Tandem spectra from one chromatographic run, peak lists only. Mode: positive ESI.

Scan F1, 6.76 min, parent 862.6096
89.0604 = 8
90.0352 = 3
117.0953 = 2
133.0852 = 12
177.1080 = 3
199.1303 = 2
212.2140 = 3
228.1358 = 2
247.2059 = 3
255.1948 = 2
255.2331 = 100
256.2368 = 17
265.1735 = 2
299.2672 = 3
314.1679 = 2
341.1897 = 3
387.3066 = 3
415.2492 = 2
563.4138 = 2
686.4417 = 2
739.4599 = 2
807.4559 = 2
831.2119 = 2
845.5748 = 3
846.5821 = 2
859.5022 = 3
859.5594 = 4
862.6101 = 48

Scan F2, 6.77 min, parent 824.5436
255.2318 = 4
256.2386 = 1
257.2404 = 1
463.2848 = 1
595.3362 = 2
820.5802 = 3
821.5044 = 2
821.6011 = 1
822.5229 = 2
822.9812 = 1
824.5436 = 100

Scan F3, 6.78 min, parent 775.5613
89.0586 = 5
133.0862 = 8
177.1095 = 4
255.2327 = 100
256.2357 = 21
551.3109 = 2
757.5300 = 5
758.5311 = 3
773.4699 = 2
775.5587 = 29

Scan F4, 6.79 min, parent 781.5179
779.5138 = 100
781.5199 = 11

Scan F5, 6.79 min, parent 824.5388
89.0607 = 5
107.0682 = 2
171.1168 = 2
175.0979 = 2
185.1292 = 2
205.1963 = 2
221.1342 = 2
232.1204 = 2
256.2364 = 3
295.1725 = 2
317.1940 = 2
339.7067 = 2
349.2870 = 2
393.1650 = 2
399.2983 = 2
399.3311 = 2
409.3148 = 2
433.3549 = 2
485.3026 = 2
496.2943 = 3
551.3292 = 3
557.3137 = 2
595.3278 = 4
610.3549 = 2
638.4450 = 2
643.3682 = 3
655.8558 = 3
666.4598 = 2
672.5435 = 2
674.7375 = 2
754.4347 = 2
765.4344 = 2
821.5245 = 4
822.0058 = 2
822.4808 = 3
824.5455 = 100

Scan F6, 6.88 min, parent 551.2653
133.0839 = 2
255.2325 = 97
256.2355 = 10
393.2062 = 4
394.2141 = 2
407.2220 = 4
408.2325 = 3
409.2396 = 2
421.1989 = 6
422.2079 = 4
435.2170 = 8
436.2228 = 2
449.1960 = 2
449.2255 = 2
450.2453 = 3
451.2461 = 3
463.2140 = 8
464.2138 = 2
481.2600 = 2
508.2452 = 3
509.2560 = 7
510.2515 = 2
522.2330 = 2
523.2675 = 6
524.2740 = 2
537.3994 = 11
551.2648 = 100

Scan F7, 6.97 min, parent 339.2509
81.0681 = 8
133.1036 = 7
337.1132 = 5
337.2456 = 5
339.2492 = 100

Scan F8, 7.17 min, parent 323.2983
79.0540 = 12
81.0689 = 7
83.0878 = 8
87.0449 = 19
93.0725 = 9
97.0653 = 7
97.1023 = 7
109.1029 = 15
113.0572 = 7
121.0986 = 8
122.1032 = 9
123.0795 = 6
124.0830 = 6
127.0777 = 7
191.1797 = 9
222.2228 = 6
261.2575 = 7
265.2194 = 8
266.0224 = 10
282.3163 = 7
305.2823 = 7
323.2957 = 100

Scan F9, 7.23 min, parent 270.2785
83.0859 = 7
85.0676 = 5
102.0950 = 18
116.1072 = 6
140.1465 = 6
187.0027 = 9
198.1830 = 5
228.2323 = 14
229.2359 = 5
270.2778 = 100

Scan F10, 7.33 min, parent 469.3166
80.0551 = 7
119.0880 = 3
121.1053 = 11
136.0970 = 4
149.1321 = 6
177.1132 = 5
189.1132 = 5
196.1728 = 5
201.1664 = 3
232.1249 = 10
237.2037 = 4
239.2416 = 5
241.1841 = 5
270.2094 = 4
283.2618 = 27
284.2753 = 11
285.2656 = 4
287.2430 = 4
303.1360 = 6
329.2332 = 4
347.2233 = 4
351.2117 = 5
363.1805 = 5
371.1872 = 4
382.0806 = 3
389.2075 = 4
407.2191 = 5
420.3296 = 3
423.3592 = 4
424.3628 = 8
445.4024 = 4
449.3349 = 5
467.2707 = 3
467.3040 = 5
467.3735 = 5
469.3140 = 100

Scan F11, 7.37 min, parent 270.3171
85.1028 = 6
108.0480 = 5
207.2146 = 5
233.2296 = 5
255.1510 = 5
270.3141 = 100

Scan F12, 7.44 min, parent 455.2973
87.0441 = 6
100.0737 = 6
121.0623 = 8
121.1021 = 8
132.0485 = 7
149.1325 = 8
266.2491 = 6
278.2406 = 5
315.1759 = 5
344.1810 = 5
383.1833 = 7
412.3559 = 5
429.3156 = 4
437.0461 = 8
452.4767 = 5
453.1373 = 6
453.3158 = 8
453.5371 = 8
455.3008 = 100

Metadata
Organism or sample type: Homo sapiens
Acquired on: maXis impact HD
Preparation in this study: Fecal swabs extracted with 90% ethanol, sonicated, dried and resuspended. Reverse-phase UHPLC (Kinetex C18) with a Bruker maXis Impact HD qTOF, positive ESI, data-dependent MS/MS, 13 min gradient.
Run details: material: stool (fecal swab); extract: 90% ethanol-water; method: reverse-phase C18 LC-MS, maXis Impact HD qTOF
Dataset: American Gut Phase 1 - Metabolomics
Keywords: human, stool, fecal, metabolome
